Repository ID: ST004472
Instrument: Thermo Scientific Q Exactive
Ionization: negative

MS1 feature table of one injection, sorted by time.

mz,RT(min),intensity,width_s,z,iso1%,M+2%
511.999,7.29,4.3e4,9,-,-,-
756.503,7.29,4.3e4,16,-,-,-
519.986,7.31,1.5e5,31,-,-,-
767.334,7.31,1.1e5,29,-,-,-
834.011,7.31,9.6e4,33,-,-,-
626.991,7.31,6.4e4,54,-,-,-
327.480,7.31,6.0e4,11,-,-,-
732.996,7.31,4.2e4,14,-,-,-
233.045,7.31,4.2e4,17,-,-,-
496.327,7.34,1.5e5,29,-,-,-
835.342,7.34,1.4e5,11,-,-,-
944.010,7.34,1.3e5,29,-,-,-
176.952,7.34,1.2e5,40,-,-,-
534.990,7.34,7.4e4,6,-,-,-
675.003,7.34,7.3e4,29,1,59,-
696.331,7.34,7.2e4,34,-,-,-
876.002,7.34,7.1e4,29,-,-,-
729.003,7.34,6.0e4,24,3,136,-
699.326,7.34,5.3e4,23,-,-,-
481.322,7.36,1.6e5,26,-,-,-
640.332,7.36,1.3e5,9,-,-,-
571.991,7.36,7.8e4,30,-,-,-
180.946,7.36,6.5e4,36,-,-,-
943.346,7.36,5.5e4,23,-,-,-
929.004,7.36,4.8e4,23,-,-,-
945.508,7.36,4.6e4,13,-,-,-
593.500,7.36,3.9e4,24,-,-,-
332.478,7.38,3.9e5,34,-,-,-
693.336,7.38,3.2e5,29,-,-,-
385.482,7.38,2.6e5,30,-,-,-
697.330,7.38,2.4e5,29,-,-,-
380.489,7.38,2.3e5,30,-,-,-
277.478,7.38,1.9e5,30,-,-,-
839.003,7.38,1.8e5,31,-,-,-
783.670,7.38,1.8e5,27,-,-,-
304.978,7.38,1.4e5,30,-,-,-
785.667,7.38,1.4e5,16,-,-,-
692.004,7.38,1.3e5,31,-,-,-
677.665,7.38,1.3e5,27,-,-,-
659.996,7.38,1.1e5,29,-,-,-
443.324,7.38,1.1e5,27,-,-,-
765.338,7.38,1.1e5,20,-,-,-
802.005,7.38,1.1e5,30,-,-,-
196.973,7.38,1.0e5,31,-,-,-
676.333,7.38,9.6e4,29,-,-,-
698.661,7.38,9.4e4,29,-,-,-
567.997,7.38,9.3e4,30,-,-,-
786.333,7.38,8.8e4,31,-,-,-
781.008,7.38,8.3e4,31,-,-,-
194.976,7.38,7.1e4,34,-,-,-
841.999,7.38,6.7e4,31,-,-,-
499.988,7.38,6.6e4,26,-,-,-
622.664,7.38,6.2e4,27,-,-,-
600.490,7.38,6.0e4,27,-,-,-
946.673,7.38,4.9e4,21,-,-,-
198.062,7.38,4.4e4,29,-,-,-
694.001,7.41,4.0e5,30,1,26,100
466.983,7.41,2.9e5,30,-,-,-
516.658,7.41,2.5e5,29,-,-,-
784.337,7.41,1.7e5,29,-,-,-
622.997,7.41,1.6e5,56,-,-,-
425.657,7.41,1.4e5,26,-,-,-
640.998,7.41,1.3e5,29,-,-,-
624.994,7.41,1.2e5,34,-,-,-
678.330,7.41,1.1e5,29,-,-,-
625.993,7.41,1.1e5,30,-,-,-
678.996,7.41,1.1e5,30,-,-,-
660.663,7.41,1.0e5,29,-,-,-
278.476,7.41,9.5e4,30,-,-,-
642.994,7.41,9.3e4,27,-,-,-
675.668,7.41,8.9e4,16,-,-,-
768.000,7.41,8.5e4,27,-,-,-
731.333,7.41,8.4e4,27,-,-,-
329.981,7.41,8.2e4,30,-,-,-
587.995,7.41,7.7e4,33,-,-,-
643.661,7.41,7.4e4,30,-,-,-
335.125,7.41,7.1e4,20,-,-,-
943.511,7.41,6.0e4,27,-,-,-
693.668,7.41,5.8e4,37,-,-,-
623.329,7.41,5.8e4,19,-,-,-
390.987,7.41,5.5e4,24,-,-,-
942.680,7.41,4.9e4,16,-,-,-
764.006,7.41,4.9e4,24,-,-,-
661.995,7.41,4.8e4,10,-,-,-
892.005,7.41,4.3e4,19,-,-,-
656.668,7.41,4.0e4,11,-,-,-
514.993,7.43,1.7e5,30,3,99,-
140.923,7.43,1.1e5,17,-,-,-
142.919,7.43,1.1e5,17,-,-,-
141.030,7.43,1.0e5,21,-,-,-
70.965,7.43,1.0e5,20,-,-,-
143.028,7.43,1.0e5,21,-,-,-
190.054,7.43,8.9e4,6,-,-,-
926.342,7.43,8.0e4,31,-,-,-
87.999,7.43,8.0e4,19,-,-,-
586.663,7.43,7.9e4,13,-,-,-
197.958,7.43,7.9e4,40,-,-,-
72.963,7.43,7.3e4,19,-,-,-
196.064,7.43,7.3e4,20,-,-,-
442.659,7.43,5.9e4,14,-,-,-
836.341,7.43,4.4e4,11,-,-,-
352.989,7.46,3.1e5,30,-,-,-
410.652,7.46,1.5e5,29,-,-,-
801.338,7.46,9.8e4,30,-,-,-
461.658,7.46,8.7e4,27,-,-,-
838.338,7.46,8.2e4,26,-,-,-
254.970,7.46,6.3e4,33,-,-,-
555.322,7.46,6.1e4,19,-,-,-
604.330,7.46,5.7e4,26,-,-,-
349.996,7.46,5.5e4,44,-,-,-
483.985,7.46,5.0e4,20,-,-,-
358.480,7.46,4.9e4,20,-,-,-
549.331,7.46,4.9e4,7,-,-,-
229.956,7.46,4.8e4,34,-,-,-
112.914,7.46,4.7e4,26,-,-,-
379.490,7.46,4.3e4,13,-,-,-
428.319,7.48,3.6e5,20,-,-,-
445.321,7.48,2.6e5,29,-,-,-
428.985,7.48,2.2e5,27,-,-,-
697.996,7.48,1.5e5,31,-,-,-
553.990,7.48,1.4e5,29,-,-,-
518.655,7.48,1.4e5,29,-,-,-
178.949,7.48,1.3e5,46,-,-,-
408.655,7.48,1.2e5,30,-,-,-
412.981,7.48,1.1e5,29,-,-,-
164.035,7.48,9.6e4,11,-,-,-
657.334,7.48,9.5e4,23,-,-,-
606.328,7.48,9.0e4,27,-,-,-
231.953,7.48,7.1e4,37,-,-,-
733.330,7.48,5.3e4,21,-,-,-
917.508,7.48,4.8e4,24,2,103,-
981.341,7.48,4.7e4,17,-,-,-
566.999,7.48,4.4e4,10,-,-,-
166.983,7.48,4.3e4,16,-,-,-
625.326,7.48,4.0e4,17,-,-,-
435.489,7.50,4.5e5,30,-,-,-
381.487,7.50,4.5e5,30,-,-,-
146.967,7.50,3.5e5,33,-,-,-
553.325,7.50,2.2e5,29,-,-,-
326.487,7.50,2.1e5,30,-,-,-
443.990,7.50,2.1e5,30,-,-,-
492.486,7.50,2.0e5,30,-,-,-
333.477,7.50,1.5e5,31,-,-,-
458.995,7.50,1.4e5,33,-,-,-
544.491,7.50,1.4e5,30,-,-,-
459.994,7.50,1.3e5,30,-,-,-
554.656,7.50,1.3e5,19,-,-,-
837.506,7.50,1.2e5,26,-,-,-
386.480,7.50,1.2e5,27,-,-,-
360.977,7.50,1.1e5,29,-,-,-
462.323,7.50,1.1e5,29,-,-,-
658.000,7.50,1.1e5,26,-,-,-
838.504,7.50,1.0e5,29,-,-,-
874.670,7.50,1.0e5,30,-,-,-
927.008,7.50,1.0e5,27,-,-,-
803.335,7.50,1.0e5,30,-,-,-
356.483,7.50,9.6e4,30,-,-,-
545.489,7.50,9.5e4,29,-,-,-
839.502,7.50,8.9e4,16,-,-,-
141.973,7.50,8.7e4,31,-,-,-
391.652,7.50,8.7e4,14,-,-,-
486.495,7.50,8.7e4,29,-,-,-
786.999,7.50,8.2e4,30,-,-,-
468.980,7.50,8.0e4,31,-,-,-
606.993,7.50,7.4e4,30,-,-,-
691.339,7.50,7.3e4,23,-,-,-
944.675,7.50,7.2e4,29,-,-,-
728.005,7.50,6.1e4,16,-,-,-
889.509,7.50,5.8e4,11,-,-,-
231.992,7.50,5.7e4,7,-,-,-
820.338,7.50,5.0e4,26,-,-,-
171.004,7.50,4.7e4,9,-,-,-
585.997,7.50,4.5e4,10,-,-,-
216.981,7.53,1.3e5,9,-,-,-
731.999,7.53,1.3e5,29,-,-,-
871.343,7.53,7.3e4,30,-,-,-
198.970,7.53,5.5e4,26,-,-,-
502.984,7.53,5.5e4,9,-,-,-
465.651,7.53,5.2e4,20,-,-,-
500.987,7.55,2.4e5,30,-,-,-
836.674,7.55,2.3e5,31,3,101,-
300.984,7.55,1.9e5,30,-,-,-
480.657,7.55,1.7e5,29,-,-,-
140.922,7.55,1.3e5,23,-,-,-
142.918,7.55,1.3e5,24,-,-,-
433.492,7.55,1.1e5,30,-,-,-
87.946,7.55,9.7e4,26,-,-,-
72.923,7.55,9.3e4,26,-,-,-
502.319,7.55,8.6e4,27,-,-,-
129.940,7.55,8.4e4,31,-,-,-
694.334,7.55,7.4e4,24,-,-,-
495.662,7.55,6.8e4,24,-,-,-
89.942,7.55,6.6e4,30,-,-,-
980.011,7.55,6.4e4,23,-,-,-
540.497,7.55,6.2e4,33,-,-,-
589.991,7.55,5.9e4,20,-,-,-
799.342,7.55,5.3e4,20,-,-,-
348.997,7.55,5.0e4,30,-,-,-
144.914,7.55,4.0e4,21,-,-,-
426.988,7.57,2.7e5,30,-,-,-
276.479,7.57,2.7e5,30,-,-,-
446.653,7.57,1.9e5,29,-,-,-
501.653,7.57,1.9e5,21,-,-,-
641.664,7.57,1.6e5,20,-,-,-
595.497,7.57,1.5e5,31,-,-,-
677.000,7.57,1.5e5,7,1,40,-
482.654,7.57,1.1e5,27,-,-,-
464.320,7.57,1.1e5,30,-,-,-
569.994,7.57,1.0e5,29,-,-,-
946.008,7.57,1.0e5,27,-,-,-
781.674,7.57,1.0e5,20,-,-,-
479.326,7.57,9.9e4,29,-,-,-
588.660,7.57,9.5e4,6,-,-,-
639.666,7.57,9.4e4,26,-,-,-
136.862,7.57,8.1e4,32,-,-,-
430.316,7.57,7.7e4,24,-,-,-
483.319,7.57,7.3e4,29,-,-,-
821.003,7.57,7.0e4,24,-,-,-
768.665,7.57,6.0e4,9,-,-,-
249.978,7.57,5.3e4,21,-,-,-
819.006,7.57,5.3e4,9,-,-,-
464.486,7.57,5.0e4,26,-,-,-
233.950,7.57,5.0e4,30,-,-,-
436.488,7.60,4.3e5,30,-,-,-
838.005,7.60,4.0e5,31,-,-,-
302.981,7.60,3.9e5,30,-,-,-
252.973,7.60,3.9e5,30,-,-,-
491.488,7.60,3.8e5,30,-,-,-
488.492,7.60,3.7e5,30,-,-,-
437.486,7.60,3.6e5,30,-,-,-
496.993,7.60,3.0e5,29,1,25,-
444.656,7.60,2.9e5,27,-,-,-
275.481,7.60,2.6e5,30,-,-,-
445.987,7.60,2.5e5,29,-,-,-
434.490,7.60,2.5e5,29,-,-,-
426.322,7.60,2.4e5,27,-,-,-
840.002,7.60,2.4e5,31,1,45,-
552.659,7.60,2.3e5,29,-,-,-
487.494,7.60,2.1e5,30,-,-,-
692.670,7.60,2.1e5,30,-,-,-
838.671,7.60,2.0e5,30,-,-,-
513.995,7.60,1.9e5,31,-,-,-
783.005,7.60,1.8e5,31,-,-,-
550.662,7.60,1.7e5,19,-,-,-
730.001,7.60,1.7e5,13,-,-,-
406.990,7.60,1.5e5,30,-,-,-
479.991,7.60,1.5e5,29,-,-,-
481.988,7.60,1.5e5,29,-,-,-
405.992,7.60,1.5e5,30,-,-,-
873.340,7.60,1.5e5,30,-,-,-
429.651,7.60,1.5e5,20,-,-,-
439.483,7.60,1.4e5,29,-,-,-
642.329,7.60,1.4e5,29,-,-,-
542.494,7.60,1.4e5,21,-,-,-
872.674,7.60,1.3e5,30,-,-,-
766.669,7.60,1.3e5,29,-,-,-
463.655,7.60,1.3e5,29,-,-,-
836.507,7.60,1.2e5,27,-,-,-
413.980,7.60,1.2e5,31,-,-,-
840.668,7.60,1.2e5,27,3,93,-
222.077,7.60,1.1e5,7,-,-,-
159.085,7.60,1.1e5,36,-,-,-
874.005,7.60,1.1e5,29,-,-,-
411.317,7.60,1.0e5,27,-,-,-
764.672,7.60,1.0e5,19,-,-,-
541.495,7.60,9.8e4,30,-,-,-
730.668,7.60,9.5e4,27,-,-,-
201.967,7.60,9.2e4,31,-,-,-
802.669,7.60,9.1e4,23,-,-,-
357.481,7.60,8.6e4,27,-,-,-
519.320,7.60,8.4e4,30,-,-,-
355.484,7.60,8.1e4,31,-,-,-
944.509,7.60,8.1e4,7,1,63,-
875.337,7.60,8.0e4,11,-,-,-
328.983,7.60,7.2e4,33,-,-,-
928.339,7.60,6.2e4,14,-,-,-
749.001,7.60,6.2e4,17,-,-,-
747.670,7.60,5.7e4,11,-,-,-
534.991,7.60,5.6e4,11,-,-,-
273.484,7.60,5.1e4,26,-,-,-
891.506,7.60,4.6e4,14,-,-,-
427.653,7.62,3.8e5,29,-,-,-
110.917,7.62,3.6e5,31,-,-,-
517.323,7.62,2.6e5,29,-,-,-
438.485,7.62,2.4e5,30,-,-,-
551.993,7.62,2.3e5,30,-,-,-
623.996,7.62,2.1e5,41,-,-,-
158.082,7.62,1.9e5,10,-,-,-
329.092,7.62,1.8e5,11,-,-,-
359.978,7.62,1.6e5,30,-,-,-
839.337,7.62,1.6e5,34,-,-,-
409.320,7.62,1.5e5,27,-,-,-
782.340,7.62,1.3e5,30,-,-,-
514.661,7.62,1.3e5,29,-,-,-
658.665,7.62,1.2e5,31,-,-,-
493.485,7.62,1.0e5,31,-,-,-
834.676,7.62,1.0e5,34,3,110,-
587.329,7.62,1.0e5,26,-,-,-
607.659,7.62,1.0e5,16,-,-,-
605.662,7.62,1.0e5,31,-,-,-
800.673,7.62,9.5e4,29,-,-,-
392.318,7.62,8.5e4,27,-,-,-
840.501,7.62,8.4e4,17,2,128,-
330.980,7.62,7.6e4,31,-,-,-
800.007,7.62,7.4e4,13,-,-,-
589.325,7.62,7.3e4,33,-,-,-
182.002,7.62,7.0e4,56,-,-,-
208.061,7.62,6.1e4,9,-,-,-
661.327,7.62,5.9e4,31,-,-,-
945.342,7.62,5.8e4,30,-,-,-
108.029,7.62,5.7e4,56,-,-,-
198.954,7.65,2.7e5,36,-,-,-
258.921,7.65,1.7e5,39,-,-,-
144.066,7.65,7.7e4,13,-,-,-
183.999,7.65,7.5e4,54,-,-,-
145.070,7.65,6.7e4,32,-,-,-
232.924,7.65,5.0e4,31,-,-,-
257.925,7.65,4.9e4,27,-,-,-
112.999,7.65,4.0e4,58,-,-,-
124.991,7.67,8.7e4,7,-,-,-
276.931,7.67,8.4e4,36,-,-,-
191.040,7.67,6.5e4,35,-,-,-
79.939,7.67,6.4e4,6,-,-,-
139.007,7.67,6.2e4,6,-,-,-
264.018,7.67,5.9e4,6,-,-,-
237.002,7.67,5.5e4,59,-,-,-
224.007,7.67,5.5e4,24,-,-,-
77.015,7.69,1.8e5,77,-,-,-
231.018,7.69,1.6e5,9,-,-,-
312.908,7.69,1.2e5,53,-,-,-
146.866,7.69,8.7e4,39,-,-,-
314.905,7.69,6.1e4,43,-,-,-
131.035,7.69,5.6e4,55,-,-,-
200.931,7.69,5.6e4,37,-,-,-
198.934,7.69,4.2e4,6,-,-,-
144.869,7.72,8.4e4,29,-,-,-
252.941,7.72,8.4e4,47,-,-,-
132.886,7.72,4.8e4,16,-,-,-
218.093,7.74,4.3e5,42,1,13,-
210.931,7.74,2.6e5,51,-,-,-
96.922,7.74,1.9e5,38,-,-,-
130.889,7.74,1.4e5,12,-,-,-
128.892,7.74,1.4e5,12,-,-,-
88.004,7.74,8.9e4,77,-,-,-
158.871,7.74,8.6e4,9,-,-,-
118.969,7.74,8.4e4,83,-,-,-
365.011,7.74,6.0e4,10,-,-,-
110.899,7.74,5.6e4,56,-,-,-
174.964,7.74,4.6e4,9,-,-,-
330.919,7.77,4.3e5,19,1,25,36
323.011,7.77,1.9e5,10,-,-,-
136.863,7.77,1.7e5,79,-,-,-
130.957,7.77,1.6e5,66,-,-,-
220.971,7.77,1.6e5,22,-,-,-
144.045,7.77,1.3e5,47,-,-,-
111.020,7.77,1.2e5,13,-,-,-
219.077,7.77,1.1e5,10,-,-,-
151.062,7.77,1.0e5,25,-,-,-
236.063,7.77,9.4e4,38,-,-,-
275.981,7.77,8.5e4,10,-,-,-
162.842,7.77,7.9e4,13,-,-,-
108.902,7.77,7.3e4,37,-,-,-
164.839,7.77,7.3e4,14,-,-,-
222.968,7.77,7.3e4,19,-,-,-
132.954,7.77,7.2e4,56,-,-,-
303.083,7.77,6.7e4,7,-,-,-
213.051,7.77,6.6e4,26,-,-,-
300.968,7.77,6.6e4,13,-,-,-
325.008,7.77,6.3e4,13,-,-,-
222.990,7.77,6.2e4,10,-,-,-
110.024,7.77,6.2e4,13,-,-,-
132.993,7.77,5.0e4,14,-,-,-
321.102,7.77,4.9e4,7,-,-,-
371.104,7.77,4.7e4,23,-,-,-
322.014,7.77,4.4e4,10,-,-,-
160.867,7.77,4.3e4,7,-,-,-
217.061,7.77,4.2e4,26,-,-,-
263.114,7.77,4.1e4,7,-,-,-
285.182,7.77,3.9e4,10,-,-,-
125.899,7.79,4.4e5,29,-,-,-
155.911,7.79,4.3e5,12,1,11,74
187.039,7.79,4.2e5,14,-,-,-
128.999,7.79,3.5e5,20,-,-,-
276.978,7.79,3.5e5,10,1,14,36
287.034,7.79,3.4e5,10,-,-,-
306.057,7.79,3.1e5,7,-,-,-
96.970,7.79,2.9e5,87,-,-,-
207.047,7.79,2.5e5,48,-,-,-
329.081,7.79,2.5e5,9,-,-,-
130.996,7.79,2.3e5,20,-,-,-
195.088,7.79,2.1e5,12,-,-,-
263.063,7.79,1.9e5,10,-,-,-
175.001,7.79,1.8e5,33,-,-,-
189.036,7.79,1.3e5,14,-,-,-
98.967,7.79,1.3e5,86,-,-,-
375.114,7.79,1.1e5,10,-,-,-
227.023,7.79,1.0e5,22,-,-,-
209.057,7.79,9.1e4,10,-,-,-
329.922,7.79,8.4e4,26,-,-,-
135.048,7.79,8.1e4,25,-,-,-
